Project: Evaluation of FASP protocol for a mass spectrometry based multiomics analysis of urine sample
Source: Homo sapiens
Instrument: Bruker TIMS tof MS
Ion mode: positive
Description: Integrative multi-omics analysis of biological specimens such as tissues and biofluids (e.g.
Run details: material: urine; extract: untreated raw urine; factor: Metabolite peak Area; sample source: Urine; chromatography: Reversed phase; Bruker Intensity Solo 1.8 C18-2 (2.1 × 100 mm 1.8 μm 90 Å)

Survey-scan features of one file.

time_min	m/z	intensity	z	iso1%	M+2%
8.53	273.166	2.5e3	-	-	-
8.54	490.257	4.3e3	-	-	-
8.54	795.248	3.0e3	1	43	15
8.54	370.253	2.9e3	1	29	-
8.54	142.120	2.2e3	-	-	-
8.54	255.138	2.0e3	-	-	-
8.55	147.074	8.6e3	1	8	-
8.55	142.063	5.7e3	-	-	-
8.55	455.182	2.1e3	-	-	-
8.55	268.073	1.8e3	-	-	-
8.57	125.094	5.4e3	-	-	-
8.57	101.069	4.1e3	-	-	-
8.57	84.043	2.8e3	-	-	-
8.57	367.096	1.8e3	-	-	-
8.58	251.124	7.6e3	-	-	-
8.58	507.215	5.1e3	-	-	-
8.58	552.171	3.4e3	-	-	-
8.58	402.279	3.2e3	1	26	-
8.58	201.088	2.1e3	1	23	-
8.58	414.330	2.0e3	-	-	-
8.59	459.203	4.9e3	1	28	-
8.59	172.073	4.9e3	-	-	-
8.59	189.088	4.7e3	-	-	-
8.60	130.063	7.5e3	-	-	-
8.60	573.149	6.9e3	1	29	10
8.60	453.336	6.3e3	2	53	-
8.60	269.085	3.3e3	-	-	-
8.60	501.222	2.2e3	-	-	-
8.60	46.064	1.8e3	-	-	-
8.61	565.274	7.3e3	1	27	-
8.61	85.027	3.1e3	-	-	-
8.61	560.319	2.6e3	1	45	-
8.61	310.694	2.5e3	-	-	-
8.61	317.206	2.4e3	-	-	-
8.62	332.238	7.7e3	1	21	-
8.62	103.052	6.2e3	-	-	-
8.62	342.222	4.8e3	1	23	-
8.62	50.014	4.3e3	-	-	-
8.62	253.140	4.0e3	-	-	-
8.62	77.037	3.2e3	-	-	-
8.62	299.196	2.3e3	-	-	-
8.62	474.166	2.1e3	-	-	-
8.63	278.098	2.7e3	-	-	-
8.63	239.160	2.4e3	-	-	-
8.63	511.246	2.4e3	1	45	-
8.63	329.206	2.1e3	-	-	-
8.63	382.252	1.8e3	-	-	-
8.64	412.209	4.5e3	-	-	-
8.64	211.091	3.0e3	-	-	-
8.64	347.216	2.1e3	-	-	-
8.64	475.262	1.9e3	-	-	-
8.64	398.248	1.7e3	-	-	-
8.65	458.195	9.7e3	-	-	-
8.65	463.150	7.8e3	1	30	-
8.65	228.060	6.8e3	-	-	-
8.65	241.140	3.2e3	-	-	-
8.65	55.053	1.8e3	-	-	-
8.66	501.200	6.8e3	1	25	-
8.66	151.073	4.3e3	-	-	-
8.66	646.239	4.0e3	1	39	-
8.66	205.083	3.2e3	-	-	-
8.66	277.139	3.1e3	-	-	-
8.66	403.227	2.3e3	-	-	-
8.66	302.219	2.2e3	-	-	-
8.66	748.343	7.5e3	1	40	12
8.66	265.139	5.9e3	1	19	-
8.66	247.129	4.9e3	1	20	-
8.66	371.162	4.4e3	-	-	-
8.66	303.127	3.8e3	-	-	-
8.66	207.100	3.6e3	-	-	-
8.66	51.022	3.4e3	-	-	-
8.66	191.140	2.3e3	-	-	-
8.66	574.260	1.9e3	1	36	-
8.67	53.038	3.6e3	-	-	-
8.67	235.129	3.4e3	-	-	-
8.67	461.099	1.8e3	-	-	-
8.68	134.094	8.2e3	-	-	-
8.68	565.253	7.4e3	-	-	-
8.68	490.245	3.5e3	-	-	-
8.68	314.217	3.3e3	-	-	-
8.68	263.086	2.3e3	-	-	-
8.68	329.134	2.2e3	-	-	-
8.68	204.084	2.1e3	-	-	-
8.68	209.150	1.9e3	-	-	-
8.68	261.118	1.8e3	-	-	-
8.69	440.272	2.0e3	-	-	-
8.70	290.171	3.6e3	-	-	-
8.70	585.293	3.0e3	1	36	-
8.70	411.156	2.5e3	1	26	-
8.70	283.201	2.0e3	-	-	-
8.70	341.097	1.8e3	1	32	-
8.71	509.266	5.2e3	-	-	-
8.71	331.170	4.6e3	-	-	-
8.71	367.242	4.6e3	-	-	-
8.71	361.195	3.5e3	-	-	-
8.71	425.136	2.2e3	-	-	-
8.71	332.175	1.9e3	-	-	-
8.72	603.303	9.7e3	1	35	-
8.72	203.067	8.9e3	-	-	-
8.72	295.201	8.3e3	1	29	-
